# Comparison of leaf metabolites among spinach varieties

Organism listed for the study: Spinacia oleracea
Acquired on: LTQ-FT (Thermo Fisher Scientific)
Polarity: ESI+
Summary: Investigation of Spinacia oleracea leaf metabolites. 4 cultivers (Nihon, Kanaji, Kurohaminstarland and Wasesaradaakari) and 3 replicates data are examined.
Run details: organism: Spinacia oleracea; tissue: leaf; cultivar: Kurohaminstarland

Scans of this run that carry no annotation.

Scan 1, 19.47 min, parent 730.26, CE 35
Main peaks (> 10 %) | 422.50, 429.56, 473.75, 493.93, 586.39, 648.59, 668.36, 694.62, 712.17, 716.90

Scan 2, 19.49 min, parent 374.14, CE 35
Main peaks (> 10 %) | 145.18, 177.15, 195.16, 196.04, 260.16, 325.77, 356.37
Other peaks (≤ 10 %) | 164.33, 235.13, 332.14

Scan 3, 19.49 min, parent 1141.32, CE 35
Main peaks (> 10 %) | 1082.06, 1082.70, 1083.71, 1122.60, 1123.60
Other peaks (≤ 10 %) | 1011.22, 1011.84, 1054.53

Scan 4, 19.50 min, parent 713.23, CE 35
Main peaks (> 10 %) | 415.44, 517.38, 550.87, 572.25, 581.45, 602.46, 607.19, 648.24, 676.26, 695.20

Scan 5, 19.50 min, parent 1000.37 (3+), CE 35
Main peaks (> 10 %) | 915.18, 963.99, 966.41, 969.89, 975.75, 979.79, 982.82, 985.43, 1308.17, 1316.72

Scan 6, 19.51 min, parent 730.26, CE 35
Main peaks (> 10 %) | 332.83, 496.15, 515.49, 518.16, 550.89, 596.62, 649.29, 676.16, 686.57, 712.34

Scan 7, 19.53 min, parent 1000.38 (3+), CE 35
Main peaks (> 10 %) | 913.74, 920.89, 951.65, 966.34, 970.23, 975.59, 979.72, 982.95, 985.55, 1316.90

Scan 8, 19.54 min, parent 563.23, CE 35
Main peaks (> 10 %) | 307.33, 385.42, 441.45, 462.06, 475.65, 531.81, 533.47, 534.58, 544.66, 553.38

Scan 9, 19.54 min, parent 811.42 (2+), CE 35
Main peaks (> 10 %) | 666.22, 680.50, 722.73, 736.78, 737.39, 788.66, 1165.46
Other peaks (≤ 10 %) | 679.76, 793.84, 1164.42

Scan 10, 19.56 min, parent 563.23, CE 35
Main peaks (> 10 %) | 441.32, 476.42, 533.64, 534.42, 553.81
Other peaks (≤ 10 %) | 345.03, 400.49, 497.80, 531.93, 544.99

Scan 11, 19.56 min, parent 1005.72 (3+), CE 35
Main peaks (> 10 %) | 920.74, 965.93, 969.67, 975.48, 981.26, 982.65, 985.17, 985.81, 988.77, 991.27

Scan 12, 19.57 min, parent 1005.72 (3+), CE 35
Main peaks (> 10 %) | 851.37, 920.81, 926.22, 967.99, 981.09, 982.33, 985.28, 990.76, 1314.36, 1395.87

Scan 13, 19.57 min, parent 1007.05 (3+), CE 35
Main peaks (> 10 %) | 921.04, 926.81, 966.45, 969.97, 975.49, 981.52, 985.71, 988.47, 989.21, 991.39

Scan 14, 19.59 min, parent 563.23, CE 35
Main peaks (> 10 %) | 369.61, 401.21, 474.81, 475.63, 498.90, 531.33, 531.96, 533.59, 534.52, 545.10

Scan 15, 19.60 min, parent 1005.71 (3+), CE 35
Main peaks (> 10 %) | 920.87, 946.07, 969.61, 975.56, 981.40, 985.35, 988.82, 991.20, 1396.34, 1427.17

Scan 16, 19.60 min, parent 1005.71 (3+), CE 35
Main peaks (> 10 %) | 920.36, 925.95, 945.52, 969.30, 971.34, 974.69, 980.68, 984.81, 988.31, 990.41

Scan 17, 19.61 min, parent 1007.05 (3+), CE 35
Main peaks (> 10 %) | 920.90, 926.82, 969.92, 975.88, 981.81, 985.70, 989.29, 991.44, 1303.84, 1427.66

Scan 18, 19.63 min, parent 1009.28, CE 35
Main peaks (> 10 %) | 573.40, 601.23, 831.45, 930.91, 961.92, 973.74, 977.25, 989.68, 991.06, 992.24

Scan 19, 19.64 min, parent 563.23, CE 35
Main peaks (> 10 %) | 207.32, 401.00, 475.07, 475.89, 523.68, 532.33, 533.63, 534.61, 545.19, 554.87

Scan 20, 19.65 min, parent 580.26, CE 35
Main peaks (> 10 %) | 195.25, 367.23, 368.29, 411.32, 482.94, 499.37, 547.27, 548.17, 562.03, 563.11

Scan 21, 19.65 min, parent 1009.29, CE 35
Main peaks (> 10 %) | 347.03, 734.51, 945.14, 981.88, 983.91, 987.39, 988.64, 992.32, 992.97, 993.67

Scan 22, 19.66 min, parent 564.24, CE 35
Main peaks (> 10 %) | 404.77, 442.28, 474.00, 475.88, 532.80, 534.49, 539.90, 542.47, 545.94, 548.20

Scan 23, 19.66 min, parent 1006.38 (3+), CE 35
Main peaks (> 10 %) | 926.03, 969.37, 975.23, 981.02, 982.55, 985.33, 988.70, 990.83, 1303.02, 1426.82

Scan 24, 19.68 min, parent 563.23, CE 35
Main peaks (> 10 %) | 207.17, 401.26, 449.20, 518.47, 527.05, 533.52, 534.34, 534.98, 537.49, 547.72

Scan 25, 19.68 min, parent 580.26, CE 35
Main peaks (> 10 %) | 335.20, 367.32, 368.38, 437.09, 475.00, 514.98, 547.48, 548.50, 551.27, 562.32

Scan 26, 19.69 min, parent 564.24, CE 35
Main peaks (> 10 %) | 363.70, 475.65, 516.85, 534.50, 535.46, 538.96, 541.84, 546.16, 548.75, 555.20

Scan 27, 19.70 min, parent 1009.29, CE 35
Main peaks (> 10 %) | 671.43, 760.23, 789.49, 796.44, 856.52, 936.63, 944.67, 984.63, 990.42, 994.16

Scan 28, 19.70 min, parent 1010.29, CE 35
Main peaks (> 10 %) | 488.27, 582.68, 748.53, 774.72, 886.96, 902.42, 920.01, 943.69, 967.71, 992.81

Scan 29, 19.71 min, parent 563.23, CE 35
Main peaks (> 10 %) | 207.30, 400.44, 401.33, 476.35, 482.09, 531.68, 533.57, 534.36, 545.36, 549.36

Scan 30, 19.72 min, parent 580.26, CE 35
Main peaks (> 10 %) | 195.25, 367.26, 368.29, 498.94, 544.66, 548.35, 550.74, 562.03, 567.87, 571.12

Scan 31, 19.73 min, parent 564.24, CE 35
Main peaks (> 10 %) | 370.98, 386.15, 441.74, 473.86, 475.43, 476.19, 482.55, 534.75, 544.75, 548.93

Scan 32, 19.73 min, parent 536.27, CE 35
Main peaks (> 10 %) | 177.01, 308.18, 373.76, 447.39, 482.89, 491.88, 500.90, 502.70, 517.93, 526.94

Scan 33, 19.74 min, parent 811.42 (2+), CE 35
Main peaks (> 10 %) | 666.38, 680.17, 680.89, 722.87, 736.90, 788.49, 1165.52
Other peaks (≤ 10 %) | 1066.43, 1164.56, 1222.52

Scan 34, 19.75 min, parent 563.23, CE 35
Main peaks (> 10 %) | 401.02, 432.39, 475.49, 498.52, 508.00, 531.55, 533.22, 534.24, 534.98, 545.19

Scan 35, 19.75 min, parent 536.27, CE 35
Main peaks (> 10 %) | 308.14, 374.30, 475.38, 483.27, 518.00, 522.57
Other peaks (≤ 10 %) | 339.03, 367.75, 461.33, 487.01

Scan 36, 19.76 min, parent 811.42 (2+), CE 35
Main peaks (> 10 %) | 666.15, 680.13, 680.89, 722.66, 736.67, 737.40, 788.22, 1164.52, 1165.51
Other peaks (≤ 10 %) | 1222.53

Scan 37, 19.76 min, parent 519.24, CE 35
Main peaks (> 10 %) | 387.30, 429.14, 444.95, 455.89, 457.95, 464.39, 467.66, 468.83, 475.33, 501.03

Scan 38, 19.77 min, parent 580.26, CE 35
Main peaks (> 10 %) | 195.32, 333.98, 366.09, 367.47, 368.32, 404.62, 490.09, 498.76, 548.30, 562.57

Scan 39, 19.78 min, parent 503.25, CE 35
Main peaks (> 10 %) | 232.91, 244.97, 379.91, 413.45, 418.58, 422.02, 422.71, 485.07, 488.15, 494.08

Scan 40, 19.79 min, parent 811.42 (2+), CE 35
Main peaks (> 10 %) | 666.21, 680.19, 680.99, 722.75, 736.76, 737.45, 788.45, 1165.57
Other peaks (≤ 10 %) | 728.03, 1164.54

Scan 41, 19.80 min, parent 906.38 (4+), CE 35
Main peaks (> 10 %) | 890.82, 1076.81, 1082.87, 1088.82, 1115.34, 1116.08, 1121.41, 1122.01, 1164.91, 1170.79

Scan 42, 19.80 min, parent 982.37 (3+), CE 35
Main peaks (> 10 %) | 897.02, 905.61, 938.88, 942.60, 951.63, 957.47, 961.25, 964.84, 965.53, 1289.53

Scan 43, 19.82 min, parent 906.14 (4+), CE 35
Main peaks (> 10 %) | 878.30, 1040.44, 1082.82, 1088.67, 1115.70, 1121.79, 1132.54, 1159.72, 1164.73, 1170.95

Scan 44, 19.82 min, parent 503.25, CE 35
Main peaks (> 10 %) | 191.21, 379.35, 398.74, 413.08, 422.12, 437.19, 451.24, 466.04, 485.13, 486.25

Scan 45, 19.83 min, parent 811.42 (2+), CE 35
Main peaks (> 10 %) | 666.21, 680.20, 680.93, 722.94, 736.94, 788.61, 1165.49
Other peaks (≤ 10 %) | 1066.50, 1164.46, 1222.52

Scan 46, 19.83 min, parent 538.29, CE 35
Main peaks (> 10 %) | 325.92, 376.29, 385.49, 417.14, 440.67, 502.12, 510.15, 516.98, 520.00, 529.16

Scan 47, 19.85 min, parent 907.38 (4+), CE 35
Main peaks (> 10 %) | 1083.37, 1089.33, 1116.14, 1121.67, 1122.41, 1133.00, 1160.51, 1165.32, 1171.24
Other peaks (≤ 10 %) | 1171.93

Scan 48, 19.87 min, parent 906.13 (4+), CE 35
Main peaks (> 10 %) | 890.49, 1082.56, 1088.66, 1115.59, 1121.56, 1122.17, 1159.60, 1164.72, 1170.68
Other peaks (≤ 10 %) | 841.57

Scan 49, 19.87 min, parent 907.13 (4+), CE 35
Main peaks (> 10 %) | 878.42, 1083.13, 1089.06, 1116.11, 1121.50, 1122.16, 1133.27, 1160.09, 1165.34, 1171.14

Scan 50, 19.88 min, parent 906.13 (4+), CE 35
Main peaks (> 10 %) | 845.32, 1072.48, 1082.07, 1088.05, 1115.26, 1120.08, 1121.31, 1156.72, 1169.98, 1170.64

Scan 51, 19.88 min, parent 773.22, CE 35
Main peaks (> 10 %) | 317.07, 479.13, 640.99
Other peaks (≤ 10 %) | 301.98, 359.20, 449.08, 503.27, 592.90, 610.97, 684.90

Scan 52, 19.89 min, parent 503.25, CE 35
Main peaks (> 10 %) | 245.19, 264.93, 347.11, 379.61, 407.32, 411.29, 413.25, 422.14, 436.22, 484.95

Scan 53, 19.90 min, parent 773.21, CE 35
Main peaks (> 10 %) | 302.11, 317.18, 449.15, 479.13, 640.98
Other peaks (≤ 10 %) | 300.99, 359.07, 611.03, 640.25, 755.41

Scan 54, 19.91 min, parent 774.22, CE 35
Main peaks (> 10 %) | 317.05, 318.14, 449.07, 479.01, 598.24, 641.04
Other peaks (≤ 10 %) | 359.22, 449.99, 612.18, 642.05

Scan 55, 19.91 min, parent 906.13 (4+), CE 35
Main peaks (> 10 %) | 878.32, 1082.53, 1088.20, 1088.88, 1115.67, 1121.29, 1121.93, 1132.50, 1159.49, 1170.69

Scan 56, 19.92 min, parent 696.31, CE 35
Main peaks (> 10 %) | 320.72, 339.12, 457.09, 470.40, 506.05, 528.79, 559.40, 568.03, 640.80, 678.10

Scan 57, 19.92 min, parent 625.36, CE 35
Main peaks (> 10 %) | 301.27, 381.27, 395.27, 409.23, 413.29, 427.24, 445.25, 463.16, 607.12, 608.14

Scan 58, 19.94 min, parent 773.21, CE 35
Main peaks (> 10 %) | 317.11, 449.11, 478.94, 640.82
Other peaks (≤ 10 %) | 302.02, 359.17, 610.98, 755.18

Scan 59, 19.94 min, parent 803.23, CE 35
Main peaks (> 10 %) | 347.07, 670.62
Other peaks (≤ 10 %) | 317.12, 332.17, 389.15, 479.11, 491.28, 508.78, 641.05

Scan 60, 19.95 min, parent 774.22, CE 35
Main peaks (> 10 %) | 303.10, 317.17, 318.20, 360.08, 478.90, 479.83, 598.34, 611.34, 641.97, 755.20

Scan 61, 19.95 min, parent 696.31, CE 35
Main peaks (> 10 %) | 320.94, 338.99, 452.83, 470.36, 546.61, 568.66, 630.28, 644.52, 669.85, 678.08

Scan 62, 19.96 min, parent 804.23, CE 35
Main peaks (> 10 %) | 332.19, 347.06, 348.14, 389.12, 389.98, 479.25, 480.21, 642.05, 671.92, 729.60

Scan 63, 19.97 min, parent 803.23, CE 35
Main peaks (> 10 %) | 332.18, 347.10, 389.11, 479.07
Other peaks (≤ 10 %) | 491.09, 508.93, 641.12, 670.99

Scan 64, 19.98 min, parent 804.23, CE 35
Main peaks (> 10 %) | 347.08, 348.13, 389.12, 479.02
Other peaks (≤ 10 %) | 332.06, 480.09, 509.13, 641.03, 642.01, 670.88

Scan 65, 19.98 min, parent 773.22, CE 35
Main peaks (> 10 %) | 302.15, 317.06, 478.86, 610.65, 640.96, 754.08
Other peaks (≤ 10 %) | 578.50, 592.11, 596.25, 749.48

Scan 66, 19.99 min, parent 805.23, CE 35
Main peaks (> 10 %) | 347.13, 348.14, 349.19, 389.96, 480.03, 642.25, 643.08, 673.06, 730.47, 791.41

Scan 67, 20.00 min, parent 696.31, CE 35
Main peaks (> 10 %) | 476.02, 514.32, 528.63, 553.76, 614.54, 647.99, 667.95, 669.43, 674.96, 678.06

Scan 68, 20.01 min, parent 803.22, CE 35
Main peaks (> 10 %) | 332.06, 347.08, 389.07, 479.14, 640.89, 670.83
Other peaks (≤ 10 %) | 331.43, 491.10, 508.89, 521.02

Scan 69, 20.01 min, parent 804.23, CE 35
Main peaks (> 10 %) | 332.08, 347.10, 670.83
Other peaks (≤ 10 %) | 389.20, 479.12, 509.12, 640.96

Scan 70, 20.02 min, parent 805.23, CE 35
Main peaks (> 10 %) | 332.23, 341.28, 347.07, 348.09, 349.18, 462.43, 479.15, 481.03, 509.95, 511.21

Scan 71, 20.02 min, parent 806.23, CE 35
Main peaks (> 10 %) | 347.07, 349.75, 350.54, 390.04, 391.39, 494.25, 733.36, 762.38, 781.49, 788.34

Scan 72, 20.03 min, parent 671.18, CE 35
Main peaks (> 10 %) | 347.11
Other peaks (≤ 10 %) | 332.00, 508.96

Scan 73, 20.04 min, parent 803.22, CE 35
Main peaks (> 10 %) | 347.07, 389.15, 479.07, 509.04, 641.05, 670.86
Other peaks (≤ 10 %) | 332.02, 359.19, 491.09, 521.00

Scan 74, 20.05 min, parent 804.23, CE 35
Main peaks (> 10 %) | 347.15
Other peaks (≤ 10 %) | 332.10, 389.07, 479.04, 508.86, 641.10, 670.75

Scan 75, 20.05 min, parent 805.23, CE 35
Main peaks (> 10 %) | 332.10, 347.24, 348.19, 349.13, 391.08, 480.15, 481.25, 640.65, 643.15, 789.37

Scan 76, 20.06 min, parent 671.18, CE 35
Main peaks (> 10 %) | 347.12
Other peaks (≤ 10 %) | 332.12, 508.91

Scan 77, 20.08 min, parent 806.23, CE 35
Main peaks (> 10 %) | 332.19, 334.06, 347.10, 348.17, 349.09, 390.24, 508.93, 643.80, 673.76, 793.51

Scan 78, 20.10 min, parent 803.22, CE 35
Main peaks (> 10 %) | 332.17, 347.07, 389.14, 479.11, 640.99
Other peaks (≤ 10 %) | 491.14, 509.11, 670.82

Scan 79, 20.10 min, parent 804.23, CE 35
Main peaks (> 10 %) | 332.01, 347.09, 348.11, 389.12, 479.09, 670.83
Other peaks (≤ 10 %) | 480.15, 509.03, 640.98, 642.00

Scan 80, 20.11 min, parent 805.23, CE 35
Main peaks (> 10 %) | 334.29, 347.14, 348.08, 349.05, 390.02, 480.20, 481.17, 643.11, 673.00, 790.04

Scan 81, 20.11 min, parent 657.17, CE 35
Main peaks (> 10 %) | 333.07
Other peaks (≤ 10 %) | 318.02, 495.03

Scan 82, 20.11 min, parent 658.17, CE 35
Main peaks (> 10 %) | 333.10, 334.15, 496.01
Other peaks (≤ 10 %) | 318.06, 319.06, 494.85

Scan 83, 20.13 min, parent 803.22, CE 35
Main peaks (> 10 %) | 332.04, 347.11, 389.16, 479.06, 641.03
Other peaks (≤ 10 %) | 491.02, 509.08, 670.71

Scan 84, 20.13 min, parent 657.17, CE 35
Main peaks (> 10 %) | 333.07
Other peaks (≤ 10 %) | 318.15, 494.90

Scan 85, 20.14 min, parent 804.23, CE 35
Main peaks (> 10 %) | 332.35, 347.12, 348.12, 390.19, 479.23, 480.23, 509.09, 509.99, 641.64, 729.54

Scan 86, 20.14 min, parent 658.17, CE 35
Main peaks (> 10 %) | 333.10, 334.09, 496.01
Other peaks (≤ 10 %) | 318.12, 318.95, 495.14

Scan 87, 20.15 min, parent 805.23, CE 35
Main peaks (> 10 %) | 347.16, 348.25, 349.16, 389.24, 492.45, 522.00, 596.73, 670.88, 787.33, 793.84

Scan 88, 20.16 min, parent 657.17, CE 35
Main peaks (> 10 %) | 333.09
Other peaks (≤ 10 %) | 318.04, 495.08

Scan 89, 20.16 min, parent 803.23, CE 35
Main peaks (> 10 %) | 347.08, 389.17, 479.17
Other peaks (≤ 10 %) | 332.08, 491.12, 509.13, 641.09, 670.88

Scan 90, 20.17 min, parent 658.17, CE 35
Main peaks (> 10 %) | 333.10, 334.14, 496.01
Other peaks (≤ 10 %) | 318.41, 319.08, 478.13, 495.12

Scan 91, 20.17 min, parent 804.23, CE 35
Main peaks (> 10 %) | 332.15, 347.09, 348.10, 389.17, 390.15, 479.90, 641.87, 673.47, 729.64, 789.85

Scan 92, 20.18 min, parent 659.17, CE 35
Main peaks (> 10 %) | 333.07, 334.09, 335.12, 497.01
Other peaks (≤ 10 %) | 318.11, 320.09, 495.09, 496.10, 641.14

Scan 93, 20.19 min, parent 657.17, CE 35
Main peaks (> 10 %) | 333.09
Other peaks (≤ 10 %) | 317.96, 494.91

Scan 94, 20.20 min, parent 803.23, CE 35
Main peaks (> 10 %) | 332.21, 347.20, 479.03
Other peaks (≤ 10 %) | 389.18, 491.04, 509.04, 640.96, 670.86

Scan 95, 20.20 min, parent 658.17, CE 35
Main peaks (> 10 %) | 333.05, 334.05
Other peaks (≤ 10 %) | 319.13, 494.96, 496.03

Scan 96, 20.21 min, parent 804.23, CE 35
Main peaks (> 10 %) | 332.25, 347.10, 348.25, 389.13, 390.23, 480.10, 671.25, 729.58, 740.58, 786.17

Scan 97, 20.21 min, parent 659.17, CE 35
Main peaks (> 10 %) | 333.05, 334.02, 335.15, 497.00
Other peaks (≤ 10 %) | 318.14, 319.03, 320.06, 375.09, 496.29, 641.21

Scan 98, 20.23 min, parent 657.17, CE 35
Main peaks (> 10 %) | 333.04
Other peaks (≤ 10 %) | 318.10, 494.92

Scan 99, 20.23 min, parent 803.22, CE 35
Main peaks (> 10 %) | 332.11, 347.12, 389.18, 479.04, 670.72
Other peaks (≤ 10 %) | 508.35, 509.03, 641.09, 656.84, 784.55

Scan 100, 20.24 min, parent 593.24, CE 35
Main peaks (> 10 %) | 345.10, 349.11, 381.18, 410.31, 421.27, 422.25, 425.08, 430.80, 503.53, 574.92
